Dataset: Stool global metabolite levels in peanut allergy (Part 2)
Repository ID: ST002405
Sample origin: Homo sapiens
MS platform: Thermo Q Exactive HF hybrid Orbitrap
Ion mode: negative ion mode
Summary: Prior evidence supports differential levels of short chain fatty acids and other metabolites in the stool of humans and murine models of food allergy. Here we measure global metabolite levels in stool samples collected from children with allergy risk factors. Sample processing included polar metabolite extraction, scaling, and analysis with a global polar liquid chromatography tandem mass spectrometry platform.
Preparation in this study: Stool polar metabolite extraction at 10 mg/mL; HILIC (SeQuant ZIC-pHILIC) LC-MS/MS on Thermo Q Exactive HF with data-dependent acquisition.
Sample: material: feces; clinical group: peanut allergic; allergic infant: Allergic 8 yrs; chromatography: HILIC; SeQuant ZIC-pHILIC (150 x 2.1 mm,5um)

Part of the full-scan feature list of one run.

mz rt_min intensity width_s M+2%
96.0206 10.37 5.3e4 10 -
169.0501 10.37 5.0e4 15 -
174.0403 10.37 4.6e4 38 -
343.1033 10.39 1.8e5 23 -
115.0392 10.39 1.3e5 24 -
123.9013 10.39 9.8e4 21 -
234.0617 10.39 9.7e4 27 -
111.0191 10.39 9.7e4 26 -
187.1083 10.39 6.6e4 12 -
87.0077 10.39 6.6e4 51 -
144.0294 10.39 5.4e4 7 -
197.0451 10.39 5.2e4 22 -
116.9278 10.39 4.6e4 6 -
174.9854 10.39 4.6e4 40 -
119.0511 10.39 4.2e4 9 -
232.0824 10.42 2.0e5 32 -
166.0538 10.42 2.0e5 28 -
193.0503 10.42 1.5e5 15 -
176.0560 10.42 8.4e4 47 -
247.0819 10.42 5.9e4 19 -
202.1079 10.42 4.1e4 16 -
209.0452 10.44 1.8e5 15 -
216.1239 10.44 1.6e5 15 -
160.0610 10.44 1.6e5 35 -
125.0348 10.44 1.5e5 17 -
187.0357 10.44 9.2e4 13 -
214.0718 10.44 8.9e4 32 -
175.0718 10.44 8.2e4 13 -
133.0671 10.44 6.4e4 6 -
119.0342 10.44 6.4e4 30 -
200.1053 10.44 6.0e4 18 -
131.0706 10.44 4.6e4 13 -
125.8996 10.44 4.6e4 35 -
413.1303 10.44 4.2e4 19 -
128.0346 10.44 4.2e4 35 -
179.0814 10.47 1.3e5 15 -
197.0220 10.47 7.6e4 15 -
95.9792 10.47 7.0e4 36 -
330.0805 10.47 5.1e4 14 -
195.3748 10.47 4.6e4 14 -
